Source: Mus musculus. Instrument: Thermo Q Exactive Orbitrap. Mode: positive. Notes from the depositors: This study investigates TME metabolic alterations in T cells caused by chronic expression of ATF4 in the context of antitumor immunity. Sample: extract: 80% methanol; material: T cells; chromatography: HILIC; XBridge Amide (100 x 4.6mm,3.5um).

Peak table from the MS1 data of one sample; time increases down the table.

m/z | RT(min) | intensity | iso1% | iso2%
105.003 | 12.18 | 1.4e5 | - | -
268.944 | 12.18 | 1.3e5 | - | -
186.926 | 12.18 | 1.2e5 | - | -
600.017 | 12.18 | 8.7e4 | - | -
62.486 | 12.18 | 5.9e4 | - | -
682.969 | 12.21 | 1.2e5 | - | -
202.006 | 12.21 | 9.3e4 | - | -
68.995 | 12.21 | 7.3e4 | - | -
64.002 | 12.21 | 6.5e4 | - | -
662.473 | 12.24 | 2.9e5 | - | -
64.010 | 12.24 | 2.0e5 | - | -
739.981 | 12.24 | 1.7e5 | - | -
736.970 | 12.24 | 1.5e5 | - | -
644.931 | 12.24 | 1.5e5 | - | -
498.468 | 12.24 | 1.5e5 | - | -
414.955 | 12.24 | 8.1e4 | - | -
168.147 | 12.26 | 1.8e5 | - | -
464.018 | 12.26 | 8.4e4 | - | -
185.115 | 12.26 | 8.3e4 | - | -
472.997 | 12.29 | 3.1e5 | - | -
600.968 | 12.29 | 3.1e5 | - | -
714.953 | 12.29 | 2.1e5 | - | -
709.022 | 12.29 | 1.9e5 | - | -
247.016 | 12.29 | 1.9e5 | - | -
217.092 | 12.29 | 1.4e5 | - | -
726.933 | 12.29 | 1.3e5 | - | -
82.053 | 12.29 | 1.1e5 | - | -
186.966 | 12.32 | 3.1e5 | - | -
104.980 | 12.32 | 2.6e5 | - | -
268.949 | 12.32 | 2.3e5 | - | -
105.046 | 12.32 | 1.9e5 | - | -
376.967 | 12.32 | 1.8e5 | - | -
509.947 | 12.32 | 1.8e5 | - | -
64.010 | 12.32 | 1.8e5 | - | -
654.967 | 12.32 | 1.6e5 | - | -
169.980 | 12.32 | 1.5e5 | - | -
218.009 | 12.32 | 1.2e5 | - | -
625.985 | 12.32 | 1.1e5 | - | -
705.954 | 12.32 | 9.5e4 | - | -
229.025 | 12.35 | 4.6e5 | - | -
104.998 | 12.35 | 3.0e5 | - | -
146.025 | 12.35 | 2.5e5 | - | -
773.496 | 12.35 | 2.4e5 | - | -
175.034 | 12.35 | 1.4e5 | - | -
340.071 | 12.37 | 4.5e5 | - | -
490.963 | 12.37 | 4.2e5 | - | -
64.014 | 12.37 | 3.5e5 | - | -
146.014 | 12.37 | 3.0e5 | - | -
410.956 | 12.37 | 2.6e5 | - | -
106.039 | 12.37 | 2.4e5 | - | -
518.990 | 12.37 | 1.7e5 | - | -
543.982 | 12.37 | 1.4e5 | - | -
138.013 | 12.37 | 7.5e4 | - | -
814.497 | 12.40 | 3.5e5 | - | -
580.471 | 12.40 | 3.1e5 | - | -
597.511 | 12.40 | 2.9e5 | - | -
146.013 | 12.40 | 2.8e5 | - | -
187.025 | 12.40 | 2.5e5 | - | -
582.994 | 12.40 | 2.4e5 | - | -
104.979 | 12.40 | 2.3e5 | - | -
105.005 | 12.40 | 2.1e5 | - | -
785.478 | 12.40 | 1.6e5 | - | -
645.997 | 12.40 | 1.6e5 | - | -
746.999 | 12.40 | 1.4e5 | - | -
843.517 | 12.43 | 2.2e5 | - | -
837.955 | 12.43 | 2.1e5 | - | -
64.019 | 12.43 | 1.7e5 | - | -
64.022 | 12.43 | 1.7e5 | - | -
490.062 | 12.43 | 1.4e5 | - | -
878.958 | 12.43 | 1.2e5 | - | -
382.015 | 12.43 | 1.2e5 | - | -
268.953 | 12.43 | 1.1e5 | - | -
728.001 | 12.43 | 1.0e5 | - | -
62.486 | 12.43 | 8.2e4 | - | -
310.024 | 12.43 | 7.8e4 | - | -
172.153 | 12.43 | 7.8e4 | - | -
82.026 | 12.46 | 3.5e5 | - | -
854.997 | 12.46 | 3.4e5 | - | -
755.953 | 12.46 | 2.4e5 | - | -
527.993 | 12.46 | 2.1e5 | - | -
639.014 | 12.46 | 2.0e5 | - | -
78.031 | 12.46 | 1.3e5 | - | -
160.034 | 12.46 | 1.2e5 | - | -
91.972 | 12.46 | 1.1e5 | - | -
77.969 | 12.46 | 1.1e5 | - | -
64.018 | 12.48 | 4.7e5 | - | -
785.979 | 12.48 | 4.3e5 | - | -
390.994 | 12.48 | 3.8e5 | - | -
433.035 | 12.48 | 3.7e5 | - | -
572.965 | 12.48 | 3.5e5 | - | -
500.992 | 12.48 | 3.5e5 | - | -
66.333 | 12.48 | 3.2e5 | - | -
269.022 | 12.48 | 2.7e5 | - | -
187.010 | 12.48 | 2.6e5 | - | -
433.029 | 12.48 | 2.6e5 | - | -
268.949 | 12.48 | 2.3e5 | - | -
703.474 | 12.48 | 2.3e5 | - | -
657.978 | 12.48 | 2.2e5 | - | -
105.039 | 12.48 | 2.2e5 | - | -
87.749 | 12.48 | 2.0e5 | - | -
166.017 | 12.48 | 2.0e5 | - | -
599.992 | 12.48 | 1.9e5 | - | -
498.469 | 12.48 | 1.8e5 | - | -
744.476 | 12.48 | 1.8e5 | - | -
826.478 | 12.48 | 1.7e5 | - | -
164.029 | 12.48 | 1.6e5 | - | -
855.498 | 12.48 | 1.5e5 | - | -
504.078 | 12.48 | 1.5e5 | - | -
255.986 | 12.48 | 1.3e5 | - | -
216.022 | 12.48 | 1.2e5 | - | -
555.966 | 12.48 | 1.2e5 | - | -
203.977 | 12.48 | 9.9e4 | - | -
117.102 | 12.48 | 9.1e4 | - | -
732.496 | 12.51 | 3.8e5 | 45 | -
895.999 | 12.51 | 3.8e5 | 58 | -
825.977 | 12.51 | 3.7e5 | - | -
67.248 | 12.51 | 3.6e5 | - | -
444.985 | 12.51 | 3.5e5 | - | -
244.053 | 12.51 | 3.4e5 | - | -
673.952 | 12.51 | 2.5e5 | - | -
627.019 | 12.51 | 2.5e5 | - | -
664.997 | 12.51 | 2.2e5 | - | -
350.972 | 12.51 | 2.1e5 | - | -
108.250 | 12.51 | 1.5e5 | - | -
84.555 | 12.51 | 1.2e5 | - | -
132.987 | 12.51 | 9.7e4 | - | -
123.084 | 12.51 | 9.6e4 | - | -
64.977 | 12.51 | 8.5e4 | - | -
93.668 | 12.51 | 8.1e4 | - | -
93.666 | 12.51 | 7.9e4 | - | -
761.515 | 12.54 | 4.0e5 | - | -
884.017 | 12.54 | 3.8e5 | - | -
568.977 | 12.54 | 3.2e5 | - | -
422.074 | 12.54 | 3.1e5 | - | -
75.445 | 12.54 | 2.9e5 | - | -
228.983 | 12.54 | 2.9e5 | - | -
65.013 | 12.54 | 2.9e5 | - | -
326.056 | 12.54 | 2.4e5 | - | -
616.976 | 12.54 | 2.3e5 | - | -
591.950 | 12.54 | 2.3e5 | - | -
621.471 | 12.54 | 2.2e5 | - | -
584.983 | 12.54 | 2.1e5 | - | -
392.027 | 12.54 | 1.7e5 | - | -
75.444 | 12.54 | 1.6e5 | - | -
84.556 | 12.54 | 1.6e5 | - | -
550.949 | 12.54 | 1.4e5 | - | -
491.966 | 12.54 | 9.4e4 | - | -
328.936 | 12.54 | 8.7e4 | - | -
63.109 | 12.54 | 8.3e4 | - | -
218.009 | 12.54 | 7.9e4 | - | -
545.018 | 12.57 | 3.9e5 | - | -
432.973 | 12.57 | 3.9e5 | - | -
474.005 | 12.57 | 3.3e5 | - | -
186.981 | 12.57 | 3.2e5 | - | -
272.006 | 12.57 | 2.0e5 | - | -
492.960 | 12.57 | 1.7e5 | - | -
556.995 | 12.57 | 1.7e5 | - | -
408.059 | 12.57 | 1.6e5 | - | -
554.941 | 12.57 | 1.4e5 | - | -
518.014 | 12.57 | 1.4e5 | - | -
492.943 | 12.57 | 1.3e5 | - | -
698.980 | 12.57 | 1.1e5 | - | -
128.750 | 12.57 | 7.3e4 | - | -
146.025 | 12.59 | 2.5e5 | - | -
271.981 | 12.59 | 2.1e5 | - | -
104.999 | 12.59 | 1.9e5 | - | -
436.962 | 12.62 | 3.6e5 | - | -
294.964 | 12.62 | 2.1e5 | - | -
186.968 | 12.62 | 2.0e5 | - | -
796.955 | 12.62 | 1.5e5 | - | -
105.038 | 12.62 | 1.4e5 | - | -
64.022 | 12.62 | 9.3e4 | - | -
144.985 | 12.65 | 3.7e5 | - | -
332.951 | 12.65 | 3.4e5 | - | -
104.008 | 12.65 | 3.4e5 | - | -
458.945 | 12.65 | 2.8e5 | - | -
398.923 | 12.65 | 1.5e5 | - | -
202.943 | 12.65 | 1.5e5 | - | -
64.018 | 12.65 | 1.3e5 | - | -
624.928 | 12.65 | 1.2e5 | - | -
706.930 | 12.65 | 1.0e5 | - | -
246.933 | 12.65 | 9.7e4 | - | -
105.001 | 12.65 | 9.4e4 | - | -
174.995 | 12.65 | 5.5e4 | - | -
272.957 | 12.68 | 4.7e5 | - | -
316.920 | 12.68 | 2.4e5 | - | -
520.945 | 12.68 | 2.1e5 | - | -
438.942 | 12.68 | 1.5e5 | - | -
602.948 | 12.68 | 1.2e5 | - | -
128.949 | 12.68 | 1.0e5 | - | -
480.927 | 12.68 | 1.0e5 | - | -
180.987 | 12.68 | 8.3e4 | - | -
236.998 | 12.68 | 7.2e4 | - | -
460.923 | 12.68 | 7.0e4 | - | -
245.095 | 12.68 | 5.7e4 | - | -
258.980 | 12.68 | 5.2e4 | - | -
378.921 | 12.70 | 1.3e5 | - | -
132.106 | 12.70 | 1.2e5 | - | -
212.936 | 12.70 | 1.0e5 | - | -
318.899 | 12.70 | 9.6e4 | - | -
266.922 | 12.70 | 8.6e4 | - | -
262.981 | 12.70 | 7.1e4 | - | -
252.928 | 12.70 | 5.5e4 | - | -
595.930 | 12.73 | 3.7e5 | - | -
296.917 | 12.73 | 2.5e5 | - | -
234.917 | 12.73 | 2.5e5 | - | -
112.087 | 12.73 | 2.0e5 | - | -
274.936 | 12.73 | 1.9e5 | - | -
247.004 | 12.73 | 1.5e5 | - | -
380.900 | 12.73 | 1.3e5 | - | -
226.930 | 12.73 | 1.1e5 | - | -
213.207 | 12.73 | 9.2e4 | - | -
128.959 | 12.73 | 8.6e4 | - | -
150.977 | 12.73 | 8.4e4 | - | -
146.170 | 12.73 | 8.0e4 | - | -
161.993 | 12.73 | 7.2e4 | - | -
344.984 | 12.73 | 7.1e4 | - | -
677.931 | 12.73 | 6.4e4 | - | -
120.940 | 12.73 | 6.3e4 | - | -
185.165 | 12.73 | 5.4e4 | - | -
617.910 | 12.73 | 5.2e4 | - | -
117.074 | 12.73 | 5.0e4 | - | -
450.018 | 12.73 | 4.5e4 | - | -
411.009 | 12.73 | 4.3e4 | - | -
288.930 | 12.73 | 4.2e4 | - | -
354.876 | 12.73 | 3.1e4 | - | -
78.956 | 12.76 | 3.0e5 | - | -
206.027 | 12.76 | 1.5e5 | - | -
222.005 | 12.76 | 1.3e5 | - | -
188.175 | 12.76 | 1.1e5 | - | -
112.112 | 12.76 | 1.0e5 | - | -
395.410 | 12.76 | 1.0e5 | - | -
122.945 | 12.76 | 1.0e5 | - | -
679.911 | 12.76 | 8.7e4 | - | -
174.160 | 12.76 | 8.0e4 | - | -
358.918 | 12.76 | 7.9e4 | - | -
329.006 | 12.76 | 7.1e4 | - | -
274.910 | 12.76 | 6.6e4 | - | -
104.107 | 12.76 | 6.4e4 | - | -
310.912 | 12.76 | 6.0e4 | - | -
245.233 | 12.76 | 5.2e4 | - | -
132.084 | 12.76 | 4.4e4 | - | -
292.876 | 12.76 | 4.2e4 | - | -
215.223 | 12.76 | 4.0e4 | - | -
526.883 | 12.76 | 3.8e4 | - | -
201.196 | 12.76 | 3.8e4 | - | -
442.900 | 12.76 | 3.5e4 | - | -
357.075 | 12.76 | 2.7e4 | - | -
84.057 | 12.79 | 2.6e4 | - | -
147.162 | 12.82 | 1.9e5 | - | -
132.097 | 12.82 | 1.4e5 | - | -
218.943 | 12.82 | 9.1e4 | - | -
763.891 | 12.82 | 3.7e4 | - | -
146.156 | 12.82 | 3.3e4 | - | -
248.912 | 12.82 | 3.2e4 | - | -
132.091 | 12.82 | 3.0e4 | - | -
146.159 | 12.84 | 1.2e5 | - | -
164.930 | 12.84 | 1.1e5 | - | -
184.920 | 12.84 | 1.0e5 | - | -
146.925 | 12.84 | 8.7e4 | - | -
159.168 | 12.84 | 7.6e4 | - | -
186.912 | 12.84 | 7.6e4 | - | -
428.036 | 12.84 | 7.3e4 | - | -
398.241 | 12.84 | 6.1e4 | - | -
217.104 | 12.84 | 5.8e4 | - | -
250.891 | 12.84 | 4.2e4 | - | -
226.904 | 12.84 | 4.0e4 | - | -
239.248 | 12.84 | 2.9e4 | - | -
188.909 | 12.84 | 2.7e4 | - | -
396.874 | 12.84 | 2.7e4 | - | -
291.129 | 12.87 | 2.4e5 | - | -
312.891 | 12.87 | 4.5e4 | - | -
67.042 | 12.87 | 4.4e4 | - | -
132.119 | 12.87 | 4.4e4 | - | -
209.103 | 12.87 | 4.2e4 | - | -
422.035 | 12.87 | 4.1e4 | - | -
202.886 | 12.87 | 2.7e4 | - | -
464.882 | 12.87 | 2.4e4 | - | -
67.029 | 12.87 | 2.4e4 | - | -
126.091 | 12.87 | 2.3e4 | - | -
64.018 | 12.90 | 5.0e4 | - | -
133.061 | 12.90 | 2.9e4 | - | -
195.149 | 12.90 | 1.7e4 | - | -
132.097 | 12.93 | 1.5e5 | - | -
82.052 | 12.96 | 7.6e4 | - | -
466.013 | 12.96 | 5.3e4 | - | -
445.035 | 12.96 | 2.0e4 | - | -
82.048 | 12.99 | 6.3e4 | - | -
229.191 | 12.99 | 5.8e4 | - | -
200.103 | 12.99 | 4.4e4 | - | -
487.995 | 12.99 | 2.1e4 | - | -
321.058 | 12.99 | 1.7e4 | - | -
129.102 | 13.01 | 3.7e5 | - | -
570.998 | 13.01 | 2.6e5 | 27 | 17
545.959 | 13.01 | 1.6e5 | 14 | -
404.025 | 13.01 | 1.2e5 | - | -
222.055 | 13.01 | 1.0e5 | - | -
200.023 | 13.01 | 8.6e4 | - | -
79.029 | 13.01 | 8.5e4 | - | -
589.992 | 13.01 | 7.1e4 | - | -
589.923 | 13.01 | 7.0e4 | - | -
611.903 | 13.01 | 5.5e4 | - | -
546.998 | 13.01 | 4.9e4 | - | -
631.019 | 13.01 | 4.7e4 | - | -
117.066 | 13.01 | 3.5e4 | - | -
73.084 | 13.01 | 3.3e4 | - | -
589.008 | 13.01 | 3.1e4 | - | -
140.002 | 13.01 | 3.1e4 | - | -
198.124 | 13.01 | 2.0e4 | - | -
552.953 | 13.01 | 1.9e4 | - | -
181.028 | 13.04 | 3.2e5 | - | -
241.049 | 13.04 | 1.2e5 | - | -
567.941 | 13.04 | 1.2e5 | - | -
508.041 | 13.04 | 2.7e4 | - | -
132.143 | 13.04 | 1.8e4 | - | -
224.139 | 13.04 | 1.7e4 | - | -
269.107 | 13.04 | 1.6e4 | - | -
132.097 | 13.07 | 1.6e5 | - | -
162.076 | 13.07 | 5.4e4 | - | -
199.039 | 13.07 | 2.7e4 | - | -
136.087 | 13.07 | 1.6e4 | - | -
89.107 | 13.10 | 3.3e5 | - | -
136.940 | 13.10 | 1.3e5 | - | -
426.007 | 13.10 | 3.2e4 | - | -
186.160 | 13.10 | 2.1e4 | - | -
166.054 | 13.10 | 1.9e4 | - | -
115.123 | 13.13 | 2.8e5 | - | -
142.948 | 13.13 | 1.1e5 | - | -
183.974 | 13.13 | 5.4e4 | - | -
106.086 | 13.13 | 4.7e4 | - | -
118.090 | 13.13 | 4.2e4 | - | -
649.941 | 13.13 | 2.5e4 | - | -
83.063 | 13.13 | 2.2e4 | - | -
168.077 | 13.13 | 2.1e4 | - | -
278.063 | 13.13 | 2.0e4 | - | -
239.149 | 13.13 | 1.8e4 | - | -
194.092 | 13.13 | 1.7e4 | - | -
186.016 | 13.16 | 3.1e4 | - | -
285.155 | 13.19 | 5.4e4 | - | -
182.032 | 13.19 | 2.4e4 | - | -
164.128 | 13.19 | 1.9e4 | - | -
228.232 | 13.19 | 1.7e4 | - | -
744.081 | 13.22 | 4.8e4 | - | -
528.939 | 13.24 | 2.6e5 | 9 | -
132.085 | 13.24 | 3.9e4 | - | -
394.289 | 13.24 | 3.7e4 | - | -
569.953 | 13.24 | 3.4e4 | - | -
208.075 | 13.24 | 2.3e4 | - | -
132.097 | 13.27 | 1.9e5 | - | -
588.877 | 13.27 | 3.1e4 | - | -
550.922 | 13.30 | 9.2e4 | - | -
247.166 | 13.30 | 5.1e4 | - | -
572.902 | 13.30 | 4.2e4 | - | -
173.078 | 13.30 | 3.2e4 | - | -
184.181 | 13.30 | 1.6e4 | - | -
444.031 | 13.33 | 1.9e5 | 13 | -
455.080 | 13.33 | 9.5e4 | - | -
98.060 | 13.33 | 1.7e4 | - | -
120.102 | 13.33 | 1.6e4 | - | -
159.100 | 13.45 | 1.6e4 | - | -
118.082 | 13.48 | 4.3e4 | - | -
166.079 | 13.48 | 2.6e4 | - | -
508.962 | 13.48 | 2.6e4 | - | -
123.100 | 13.48 | 2.0e4 | - | -
243.206 | 13.48 | 1.8e4 | - | -
100.039 | 13.48 | 1.7e4 | - | -
156.077 | 13.51 | 2.2e5 | - | -
635.140 | 13.51 | 1.9e5 | 21 | -
236.149 | 13.51 | 1.3e5 | - | -
519.028 | 13.51 | 1.3e5 | - | -
544.914 | 13.51 | 1.0e5 | - | -
523.970 | 13.51 | 9.7e4 | 19 | -
226.118 | 13.51 | 8.4e4 | - | -
564.997 | 13.51 | 7.6e4 | - | -
427.095 | 13.51 | 5.7e4 | - | -
657.122 | 13.51 | 4.8e4 | - | -
145.097 | 13.51 | 4.6e4 | - | -
170.092 | 13.51 | 4.2e4 | - | -
68.128 | 13.51 | 3.9e4 | - | -
308.090 | 13.51 | 2.7e4 | - | -
679.102 | 13.51 | 2.5e4 | - | -
68.127 | 13.51 | 2.2e4 | - | -
161.107 | 13.51 | 1.9e4 | - | -
112.076 | 13.51 | 1.9e4 | - | -
599.978 | 13.51 | 1.7e4 | - | -
484.975 | 13.53 | 4.1e5 | 12 | -
522.931 | 13.53 | 1.7e5 | 9 | -
206.077 | 13.53 | 1.4e5 | - | -
547.972 | 13.53 | 9.6e4 | 26 | -
242.149 | 13.53 | 4.4e4 | - | -
566.895 | 13.53 | 4.2e4 | - | -
467.996 | 13.53 | 3.6e4 | - | -
583.992 | 13.53 | 3.3e4 | - | -
138.973 | 13.53 | 2.8e4 | - | -
224.088 | 13.53 | 2.4e4 | - | -
193.133 | 13.53 | 2.3e4 | - | -
142.122 | 13.53 | 1.9e4 | - | -
261.123 | 13.53 | 1.6e4 | - | -
231.112 | 13.56 | 2.8e4 | - | -
80.993 | 13.56 | 1.6e4 | - | -
